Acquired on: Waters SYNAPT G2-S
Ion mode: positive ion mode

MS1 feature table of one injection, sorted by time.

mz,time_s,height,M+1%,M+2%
601.4740,747,2.7e2,-,-
979.7742,747,2.5e2,-,-
949.7906,749,1.3e3,-,-
870.7499,749,6.6e2,-,-
893.7726,749,6.3e2,-,-
935.6874,749,5.7e2,-,-
888.7830,749,5.1e2,-,-
1001.7077,749,4.8e2,-,-
974.8059,749,3.8e2,-,-
941.7818,749,3.8e2,-,-
881.8302,749,3.4e2,-,-
589.5132,751,9.9e2,39,-
952.6994,751,6.6e2,-,-
783.6384,751,4.7e2,73,-
191.1270,751,4.6e2,-,-
623.4983,751,4.5e2,-,-
877.6767,751,4.5e2,-,-
942.7497,751,4.0e2,-,-
872.7012,751,3.7e2,-,-
326.2122,751,3.6e2,-,-
107.0597,751,2.6e2,-,-
869.7149,753,7.3e2,-,-
229.1174,753,3.9e2,-,-
125.0811,753,3.6e2,-,-
536.4712,753,2.8e2,-,-
543.4719,753,2.8e2,-,-
959.7278,753,2.6e2,-,-
600.5327,756,9.9e2,-,-
923.7591,756,8.3e2,-,-
839.7043,756,7.7e2,-,-
912.7918,756,5.2e2,-,-
899.7044,756,4.1e2,-,-
917.7414,756,2.9e2,-,-
948.7744,758,5.4e2,-,-
957.7724,758,5.3e2,-,-
973.7403,758,4.8e2,-,-
961.7004,758,4.4e2,-,-
920.6606,758,4.2e2,-,-
111.0784,758,4.2e2,-,-
770.6314,758,4.1e2,-,-
314.2741,758,3.7e2,-,-
822.7392,758,3.5e2,-,-
135.0657,758,3.4e2,-,-
227.1986,758,3.2e2,-,-
707.4501,758,2.5e2,-,-
937.7102,761,8.4e2,88,-
948.7235,761,8.2e2,-,-
838.7375,761,7.8e2,-,-
856.7963,761,7.7e2,-,-
893.6494,761,5.5e2,-,-
575.0968,761,4.8e2,-,-
944.6940,761,4.2e2,-,-
865.7562,761,4.0e2,-,-
957.7515,761,3.5e2,-,-
953.7444,763,1.1e3,-,-
909.7116,763,9.7e2,-,-
915.7737,763,5.8e2,-,-
148.0857,763,5.8e2,-,-
109.0752,763,5.6e2,-,-
876.7104,763,5.2e2,-,-
912.7038,763,5.0e2,-,-
97.0749,763,3.5e2,-,-
215.1031,763,3.3e2,-,-
475.3715,763,3.1e2,-,-
857.6809,763,3.0e2,-,-
854.7139,765,6.3e2,-,-
901.7203,765,6.3e2,-,-
902.6861,765,6.0e2,-,-
917.7035,765,5.6e2,-,-
783.6466,765,4.6e2,-,-
941.7466,765,4.5e2,-,-
530.4883,765,4.4e2,-,-
827.7018,765,3.9e2,-,-
1001.7263,765,3.2e2,-,-
175.0961,768,7.9e2,-,-
912.7571,768,7.7e2,70,-
893.8057,768,4.5e2,-,-
921.7809,768,4.1e2,-,-
287.0787,768,3.8e2,-,-
994.7458,768,3.8e2,-,-
95.0596,768,3.8e2,-,-
900.8625,768,3.0e2,-,-
896.7406,770,8.2e2,-,-
839.2823,770,8.1e2,47,-
935.7234,770,7.4e2,-,-
202.1071,770,6.4e2,-,-
228.2668,770,6.3e2,-,-
952.8061,770,4.8e2,-,-
916.7319,770,3.9e2,-,-
873.7296,772,7.7e2,-,-
869.7430,772,6.7e2,-,-
952.7097,772,6.3e2,-,-
966.7834,772,6.1e2,-,-
938.7903,772,5.9e2,-,-
889.7584,772,5.6e2,-,-
910.7090,772,5.4e2,-,-
940.7608,772,5.1e2,-,-
937.7893,772,5.0e2,-,-
865.7341,772,4.6e2,-,-
189.1122,772,4.5e2,-,-
